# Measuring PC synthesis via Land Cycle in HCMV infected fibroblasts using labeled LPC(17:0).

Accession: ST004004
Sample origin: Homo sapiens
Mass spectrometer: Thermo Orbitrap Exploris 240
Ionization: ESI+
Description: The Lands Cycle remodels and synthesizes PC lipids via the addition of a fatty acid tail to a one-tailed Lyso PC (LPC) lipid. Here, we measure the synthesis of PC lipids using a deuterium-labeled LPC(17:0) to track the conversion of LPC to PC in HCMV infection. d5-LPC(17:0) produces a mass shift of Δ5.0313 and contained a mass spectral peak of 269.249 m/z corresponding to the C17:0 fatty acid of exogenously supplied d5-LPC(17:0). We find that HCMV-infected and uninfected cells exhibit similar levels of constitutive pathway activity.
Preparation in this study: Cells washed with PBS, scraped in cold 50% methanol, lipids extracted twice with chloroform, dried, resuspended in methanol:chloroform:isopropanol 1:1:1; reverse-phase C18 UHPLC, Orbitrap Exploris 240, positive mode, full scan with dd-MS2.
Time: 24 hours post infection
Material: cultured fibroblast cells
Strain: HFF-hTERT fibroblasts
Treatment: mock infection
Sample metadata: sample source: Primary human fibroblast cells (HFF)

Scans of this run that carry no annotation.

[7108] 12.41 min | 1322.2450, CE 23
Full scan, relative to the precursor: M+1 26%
{"mass_to_charge": [369.3533, 370.3552, 372.0756, 910.1061, 947.9076, 1142.8461, 1181.2201], "int": [92, 100, 46, 55, 52, 49, 47]}

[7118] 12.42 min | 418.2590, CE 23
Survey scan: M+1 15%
{"mass_to_charge": [52.0441, 109.8726, 113.8887, 235.7744], "int": [78, 100, 84, 92]}

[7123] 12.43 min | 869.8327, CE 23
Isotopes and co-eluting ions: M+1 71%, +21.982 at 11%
{"mass_to_charge": [251.2365, 568.5317, 570.5503, 582.5500, 583.5568, 584.5057, 584.5655, 587.5008, 596.5656, 596.6246, 599.5002, 601.5148, 610.5787, 613.5163], "int": [1, 1, 24, 100, 4, 1, 27, 2, 24, 1, 5, 1, 1, 1]}

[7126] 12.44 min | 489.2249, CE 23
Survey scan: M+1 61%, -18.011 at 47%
{"mass_to_charge": [318.2724, 377.1875, 400.9849, 433.2515, 489.2252], "int": [1, 3, 2, 5, 100]}

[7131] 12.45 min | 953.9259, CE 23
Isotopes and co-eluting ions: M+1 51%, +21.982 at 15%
{"mass_to_charge": [102.1277, 388.9093, 603.5347, 604.5380, 653.5481, 654.5534, 812.2711, 869.7540], "int": [100, 1, 1, 2, 2, 3, 1, 2]}

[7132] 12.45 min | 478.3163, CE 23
{"mass_to_charge": [66.2680, 85.0278, 92.6900, 107.3879, 130.0486, 277.3817, 327.7654], "int": [98, 87, 77, 100, 83, 89, 95]}

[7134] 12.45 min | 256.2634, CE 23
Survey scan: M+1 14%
{"mass_to_charge": [256.1873, 256.2633], "int": [1, 100]}

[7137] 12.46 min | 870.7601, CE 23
{"mass_to_charge": [568.5335, 569.5351, 570.5503, 571.5535, 575.5031, 582.5501, 583.5534, 584.5651, 585.5690, 587.4985, 588.5032, 596.5655, 597.5692, 599.5005, 600.5040, 614.5181, 870.7601], "int": [1, 1, 4, 6, 1, 21, 32, 7, 10, 1, 1, 5, 7, 1, 2, 1, 100]}

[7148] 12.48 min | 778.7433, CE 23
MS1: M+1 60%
{"mass_to_charge": [115.1295, 184.0738, 195.9310, 264.2208, 425.2464, 428.1218, 428.9712, 531.2008, 535.9606, 558.5275], "int": [32, 100, 31, 32, 34, 32, 33, 34, 33, 30]}

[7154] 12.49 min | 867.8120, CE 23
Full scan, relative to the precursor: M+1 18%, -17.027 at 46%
{"mass_to_charge": [137.9039, 191.9816, 197.1170, 222.8625, 230.7775, 518.6779, 525.4858, 564.5047, 565.5131, 566.5203, 567.5255, 568.4770, 568.5268, 577.5182, 578.5220, 579.5259, 580.5310, 581.5404, 582.5468, 592.5378, 593.5426, 594.5432], "int": [4, 4, 4, 4, 5, 5, 4, 5, 10, 24, 42, 4, 29, 10, 47, 100, 94, 34, 31, 24, 44, 42]}

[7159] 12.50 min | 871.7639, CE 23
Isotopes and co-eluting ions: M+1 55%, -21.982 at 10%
{"mass_to_charge": [303.1874, 570.5472, 571.5511, 572.5570, 574.4901, 575.5026, 582.5511, 583.5531, 584.5573, 585.5690, 586.5713, 588.5034, 589.5082, 595.8740, 596.5655, 597.5673, 598.5717, 599.4999, 600.5025, 601.5070, 615.5229, 871.7634], "int": [1, 1, 2, 2, 1, 1, 6, 14, 15, 4, 4, 1, 1, 1, 1, 3, 2, 1, 1, 2, 1, 100]}

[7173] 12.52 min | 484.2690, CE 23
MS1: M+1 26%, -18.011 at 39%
{"mass_to_charge": [65.0027, 78.9938, 91.8822, 154.1729, 177.1125, 209.1174, 245.9438, 399.1767, 467.3571, 484.2740], "int": [8, 8, 10, 9, 12, 10, 8, 22, 15, 100]}

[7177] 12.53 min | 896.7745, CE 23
{"mass_to_charge": [265.2523, 569.5403, 582.5505, 583.5529, 594.5491, 595.5532, 596.5656, 597.4913, 597.5690, 599.5034, 601.5176, 608.5656, 609.5688, 610.5807, 611.5844, 613.5142, 614.5214, 622.5786, 623.5855, 626.5192, 879.7478, 896.7760], "int": [1, 1, 5, 6, 1, 1, 19, 1, 29, 15, 2, 12, 21, 3, 6, 1, 2, 1, 1, 1, 1, 100]}

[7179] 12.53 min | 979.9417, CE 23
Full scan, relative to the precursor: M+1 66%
{"mass_to_charge": [102.1277, 141.8622, 199.1415, 242.7260, 288.7267, 291.0579, 331.7582, 348.8374, 623.6836, 628.8399], "int": [100, 2, 1, 2, 1, 1, 2, 2, 2, 2]}

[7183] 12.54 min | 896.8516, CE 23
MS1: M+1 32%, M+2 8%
{"mass_to_charge": [95.0856, 265.2524, 582.5494, 583.5532, 594.5508, 595.5538, 596.5659, 597.5690, 598.5712, 599.5029, 600.5057, 601.5167, 608.5650, 609.5688, 610.5805, 611.5851, 613.5170, 614.5237, 623.5859, 626.5198], "int": [3, 3, 11, 19, 2, 4, 52, 100, 2, 45, 5, 7, 34, 69, 11, 17, 3, 6, 4, 4]}

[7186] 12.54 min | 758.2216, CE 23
{"mass_to_charge": [102.8543, 149.0451, 167.0556, 174.0511, 184.0735, 221.0842, 225.0435, 239.0955, 281.0510, 295.1035, 299.0617, 341.0184, 345.3015, 355.0702, 359.0280, 415.0363, 415.0647, 429.0887, 503.1069, 566.9794, 711.6016, 758.2239], "int": [4, 13, 5, 5, 12, 19, 9, 12, 41, 8, 100, 10, 3, 47, 31, 40, 4, 66, 50, 4, 4, 9]}

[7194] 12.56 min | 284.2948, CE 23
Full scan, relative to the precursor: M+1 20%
{"mass_to_charge": [284.2946], "int": [100]}

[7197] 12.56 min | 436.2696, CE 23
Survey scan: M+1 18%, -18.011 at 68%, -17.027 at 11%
{"mass_to_charge": [66.0852, 156.0236, 203.0697, 278.9977, 298.0388, 317.2187], "int": [62, 72, 100, 71, 72, 76]}

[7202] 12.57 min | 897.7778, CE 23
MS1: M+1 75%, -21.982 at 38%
{"mass_to_charge": [135.1170, 250.1469, 263.2363, 583.5533, 584.5571, 591.8953, 596.5643, 597.5688, 598.4953, 598.5083, 598.5717, 599.5029, 600.5063, 601.5139, 602.5201, 608.5651, 609.5681, 610.5724, 611.5834, 612.5865, 615.5228, 897.7798], "int": [1, 1, 1, 4, 2, 1, 4, 13, 1, 1, 11, 5, 10, 3, 1, 4, 10, 10, 3, 2, 1, 100]}

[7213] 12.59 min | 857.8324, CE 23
{"mass_to_charge": [556.5349, 565.5184, 570.5500, 579.5342, 584.5656, 587.5005, 601.5157], "int": [3, 8, 100, 4, 46, 30, 14]}

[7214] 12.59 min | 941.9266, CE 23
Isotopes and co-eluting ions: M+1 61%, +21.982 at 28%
{"mass_to_charge": [102.1277, 133.0345, 545.3108, 592.5363, 604.5357, 642.5526, 656.5660, 857.7554, 930.4928], "int": [100, 2, 2, 2, 3, 5, 3, 7, 2]}

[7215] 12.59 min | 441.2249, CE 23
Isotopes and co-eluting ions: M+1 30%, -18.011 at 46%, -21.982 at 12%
{"mass_to_charge": [125.9755, 243.8500, 266.8006, 335.6555, 378.2274, 441.2246], "int": [1, 1, 1, 1, 1, 100]}

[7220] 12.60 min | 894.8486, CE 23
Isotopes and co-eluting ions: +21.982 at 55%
{"mass_to_charge": [102.1277, 322.8109, 415.4824, 581.5389, 582.5523, 593.5417, 594.5475, 595.5558, 596.5678, 597.4872, 599.5015, 607.5587, 608.5663, 610.5827, 675.6404], "int": [17, 16, 17, 21, 43, 25, 19, 59, 98, 62, 79, 48, 100, 37, 15]}

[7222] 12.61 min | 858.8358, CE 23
{"mass_to_charge": [566.5229, 570.5494, 571.5530, 580.5377, 584.5662, 585.5689, 587.5009, 588.5042, 601.5156, 602.5186], "int": [16, 50, 100, 8, 18, 41, 18, 39, 7, 19]}

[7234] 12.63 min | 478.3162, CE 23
{"mass_to_charge": [54.9997, 133.8408, 179.1484, 443.9623], "int": [95, 99, 100, 100]}

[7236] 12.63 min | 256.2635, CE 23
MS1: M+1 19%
{"mass_to_charge": [256.2633], "int": [100]}

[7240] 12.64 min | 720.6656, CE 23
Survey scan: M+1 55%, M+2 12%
{"mass_to_charge": [137.0052, 184.0741, 202.0655, 212.8358, 264.0073], "int": [52, 58, 100, 58, 49]}

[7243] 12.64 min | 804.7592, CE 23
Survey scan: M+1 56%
{"mass_to_charge": [102.1275, 122.8304, 125.8421, 181.1899, 397.7711, 635.8382], "int": [100, 19, 20, 24, 20, 23]}

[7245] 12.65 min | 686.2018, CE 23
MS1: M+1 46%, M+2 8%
{"mass_to_charge": [105.8834, 221.0845, 225.0428, 239.0943, 295.1042, 299.0620, 343.0160, 350.8918, 354.1386, 355.0699, 356.0703, 357.0686, 359.0281, 360.0281, 361.0269, 429.0881, 430.0896, 431.0869, 491.0575, 686.2017], "int": [6, 16, 14, 16, 6, 12, 6, 5, 6, 31, 28, 29, 20, 17, 23, 43, 34, 100, 6, 9]}

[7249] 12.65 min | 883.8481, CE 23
{"mass_to_charge": [570.5498, 582.5499, 584.5656, 596.5654, 597.5681, 598.5801, 599.4990, 601.5160, 610.5822, 613.5170, 627.5286], "int": [4, 11, 37, 100, 3, 5, 4, 8, 6, 6, 3]}

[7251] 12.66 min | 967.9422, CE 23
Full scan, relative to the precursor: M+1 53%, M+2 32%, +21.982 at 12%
{"mass_to_charge": [102.1277, 103.1314, 203.1117, 207.1690, 250.8631, 259.2423, 284.0827, 323.9582, 369.8405, 647.5056, 883.7720], "int": [100, 2, 2, 1, 2, 3, 2, 2, 2, 4, 5]}

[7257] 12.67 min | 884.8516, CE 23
{"mass_to_charge": [571.5528, 580.5390, 582.5512, 583.5538, 584.5654, 585.5690, 596.5659, 597.5691, 598.5778, 599.5829, 600.5031, 601.5150, 602.5200, 610.5792, 611.5826, 613.5179, 614.5210, 628.5370], "int": [3, 3, 7, 9, 19, 32, 45, 100, 5, 7, 4, 3, 6, 3, 5, 3, 8, 5]}

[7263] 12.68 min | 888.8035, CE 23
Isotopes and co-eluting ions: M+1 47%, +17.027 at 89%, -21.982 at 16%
{"mass_to_charge": [104.0280, 121.0972, 231.1696, 465.6516, 589.5150, 596.5630, 618.5477, 702.1779, 888.8032], "int": [1, 1, 1, 1, 1, 2, 4, 1, 100]}

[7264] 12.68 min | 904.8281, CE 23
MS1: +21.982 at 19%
{"mass_to_charge": [102.1277, 138.9423, 355.0704, 404.4833, 429.0880, 443.8567, 443.9119, 499.2402, 577.5206, 578.5204, 592.5398, 603.5320, 604.5367, 605.5475, 606.5536, 618.5533, 631.5634, 632.5670], "int": [25, 6, 18, 6, 12, 8, 6, 6, 9, 18, 12, 20, 44, 57, 100, 14, 11, 7]}

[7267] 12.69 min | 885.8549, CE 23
{"mass_to_charge": [539.6671, 556.6133, 583.5496, 584.5605, 585.5676, 586.5729, 596.5663, 597.5689, 598.5717, 599.5801, 600.5054, 611.5858, 615.5218, 629.5369], "int": [5, 6, 6, 26, 41, 35, 28, 89, 100, 6, 6, 5, 8, 8]}

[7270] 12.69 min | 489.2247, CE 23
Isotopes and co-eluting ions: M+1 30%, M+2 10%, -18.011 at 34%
{"mass_to_charge": [74.0462, 136.9204, 183.0522, 202.0072, 239.1012, 377.1874, 423.4070, 425.5191, 489.2253], "int": [1, 1, 1, 2, 1, 2, 1, 1, 100]}

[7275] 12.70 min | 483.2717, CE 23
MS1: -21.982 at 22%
{"mass_to_charge": [51.9055, 60.0704, 89.0597, 133.0860, 143.9140, 177.1127, 209.1174, 283.1138, 395.0138, 399.1779, 406.8672, 467.3579], "int": [45, 39, 71, 96, 36, 69, 50, 37, 39, 100, 42, 54]}

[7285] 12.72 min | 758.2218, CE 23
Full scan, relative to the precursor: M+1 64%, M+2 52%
{"mass_to_charge": [149.0452, 167.0556, 184.0735, 221.0851, 225.0436, 239.0952, 255.8494, 256.0790, 281.0510, 295.1029, 299.0618, 303.3471, 341.0196, 355.0699, 359.0278, 369.1202, 415.0364, 429.0888, 503.1075, 526.3973, 563.0762, 758.2238], "int": [9, 9, 10, 15, 10, 19, 3, 3, 32, 6, 100, 3, 13, 43, 35, 4, 46, 61, 59, 3, 4, 7]}

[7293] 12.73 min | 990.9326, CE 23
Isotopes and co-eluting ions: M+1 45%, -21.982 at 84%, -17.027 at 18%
{"mass_to_charge": [137.1448, 140.8503, 226.9450, 245.7360, 606.3397, 714.5614, 761.6680], "int": [79, 81, 81, 98, 81, 100, 94]}

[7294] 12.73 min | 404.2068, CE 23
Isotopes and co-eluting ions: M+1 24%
{"mass_to_charge": [88.2485, 128.7238, 150.6045, 152.3639, 310.0268], "int": [75, 92, 78, 100, 84]}

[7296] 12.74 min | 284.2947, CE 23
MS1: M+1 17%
{"mass_to_charge": [284.2946], "int": [100]}

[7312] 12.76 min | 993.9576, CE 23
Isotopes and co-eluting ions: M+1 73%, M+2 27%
{"mass_to_charge": [310.2726, 318.6848, 352.7189, 407.4555, 744.2602, 909.7865], "int": [32, 32, 33, 30, 27, 100]}

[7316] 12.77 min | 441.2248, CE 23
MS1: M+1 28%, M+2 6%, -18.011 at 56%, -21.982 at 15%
{"mass_to_charge": [304.2125, 400.7820, 427.0054, 441.2244], "int": [1, 1, 1, 100]}

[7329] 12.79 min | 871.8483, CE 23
{"mass_to_charge": [570.5495, 575.5018, 579.5342, 584.5654, 585.5687, 587.5000, 598.5809, 601.5164], "int": [11, 2, 8, 100, 4, 2, 6, 22]}

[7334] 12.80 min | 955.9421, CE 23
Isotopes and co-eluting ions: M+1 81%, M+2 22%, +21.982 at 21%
{"mass_to_charge": [102.1276, 171.9696, 184.9477, 193.8856, 348.2740, 490.4448, 604.5408, 606.5526, 631.5643, 644.6468, 655.5661, 656.5667, 871.7729, 938.8219], "int": [100, 2, 2, 2, 2, 2, 3, 3, 2, 2, 3, 4, 6, 2]}

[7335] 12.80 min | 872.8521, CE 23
{"mass_to_charge": [570.5511, 571.5547, 575.5037, 579.5320, 580.5380, 584.5660, 585.5694, 588.5057, 598.5806, 599.5029, 599.5841, 601.5156, 602.5203], "int": [5, 10, 30, 5, 12, 51, 100, 4, 5, 17, 9, 16, 34]}

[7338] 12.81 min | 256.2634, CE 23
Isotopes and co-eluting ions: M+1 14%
{"mass_to_charge": [256.1864, 256.2632], "int": [1, 100]}

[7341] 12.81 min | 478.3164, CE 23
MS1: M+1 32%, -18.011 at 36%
{"mass_to_charge": [83.9511, 228.7724, 273.2377, 276.1074, 372.9258], "int": [91, 91, 100, 90, 96]}

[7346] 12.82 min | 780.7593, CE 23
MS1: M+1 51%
{"mass_to_charge": [81.9021, 102.1279, 125.8781, 184.0738, 239.7314, 575.3012, 674.8318], "int": [36, 34, 33, 100, 31, 35, 35]}

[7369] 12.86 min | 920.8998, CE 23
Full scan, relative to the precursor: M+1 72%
{"mass_to_charge": [102.1276, 106.3147, 149.5129, 320.9425, 535.3801], "int": [100, 2, 2, 2, 2]}

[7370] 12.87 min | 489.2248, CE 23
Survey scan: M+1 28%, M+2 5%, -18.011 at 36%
{"mass_to_charge": [72.0006, 140.9737, 164.8175, 194.9700, 285.2926, 354.8254, 377.1893, 433.2501, 489.2255], "int": [1, 1, 1, 1, 2, 1, 3, 2, 100]}

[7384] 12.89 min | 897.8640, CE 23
{"mass_to_charge": [570.5507, 582.5502, 584.5639, 596.5660, 598.4890, 598.5818, 599.5034, 600.5078, 601.5164, 602.5229, 610.5806, 611.5865, 612.5975, 613.5173, 615.5319, 624.5941, 627.5315], "int": [6, 16, 23, 47, 5, 30, 23, 35, 13, 5, 100, 4, 11, 11, 7, 8, 18]}

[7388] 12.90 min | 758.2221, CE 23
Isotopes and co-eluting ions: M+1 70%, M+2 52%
{"mass_to_charge": [149.0450, 167.0558, 184.0736, 221.0737, 221.0842, 223.0640, 225.0432, 239.0947, 281.0507, 295.1039, 299.0617, 311.7185, 341.0183, 344.9771, 355.0696, 359.0287, 415.0367, 429.0890, 503.1071, 522.0094, 627.8436, 758.2209], "int": [8, 9, 14, 3, 16, 5, 9, 20, 36, 8, 100, 4, 16, 3, 37, 35, 43, 52, 58, 4, 4, 6]}

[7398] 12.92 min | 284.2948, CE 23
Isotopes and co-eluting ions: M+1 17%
{"mass_to_charge": [284.2946], "int": [100]}

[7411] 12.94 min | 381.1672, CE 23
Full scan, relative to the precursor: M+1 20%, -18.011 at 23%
{"mass_to_charge": [72.0353, 118.1213, 121.9413, 140.9339, 381.1672], "int": [1, 1, 1, 1, 100]}

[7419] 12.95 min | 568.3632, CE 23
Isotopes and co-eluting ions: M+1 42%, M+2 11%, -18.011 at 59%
{"mass_to_charge": [72.0546, 131.9807, 245.9326, 343.8768, 429.9434], "int": [90, 91, 91, 93, 100]}

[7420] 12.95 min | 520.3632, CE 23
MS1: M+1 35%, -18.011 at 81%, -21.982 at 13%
{"mass_to_charge": [57.6786, 101.5708, 110.7414, 123.9893, 124.8818, 262.5771], "int": [81, 85, 100, 83, 75, 82]}

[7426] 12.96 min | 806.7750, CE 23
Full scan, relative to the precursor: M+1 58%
{"mass_to_charge": [96.9499, 102.1279, 106.8612, 171.8948, 310.7829, 320.0465, 432.1023, 515.1493, 613.1375, 714.5582, 729.4959], "int": [52, 100, 55, 55, 52, 50, 48, 55, 49, 60, 65]}

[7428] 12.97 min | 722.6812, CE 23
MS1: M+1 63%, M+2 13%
{"mass_to_charge": [190.9114, 212.0220, 217.9986, 259.1040, 292.8434, 316.1644, 441.2346, 443.4376, 619.8281, 630.0888, 663.4542], "int": [79, 72, 70, 69, 73, 67, 76, 91, 83, 71, 100]}

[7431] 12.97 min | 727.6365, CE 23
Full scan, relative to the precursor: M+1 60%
{"mass_to_charge": [92.9962, 102.1276, 103.1309, 111.1079, 159.9819, 299.0545, 347.8230, 359.2916, 499.0730, 586.0687, 593.3424, 653.4520, 727.6357], "int": [1, 2, 2, 1, 1, 1, 1, 11, 1, 1, 1, 1, 100]}
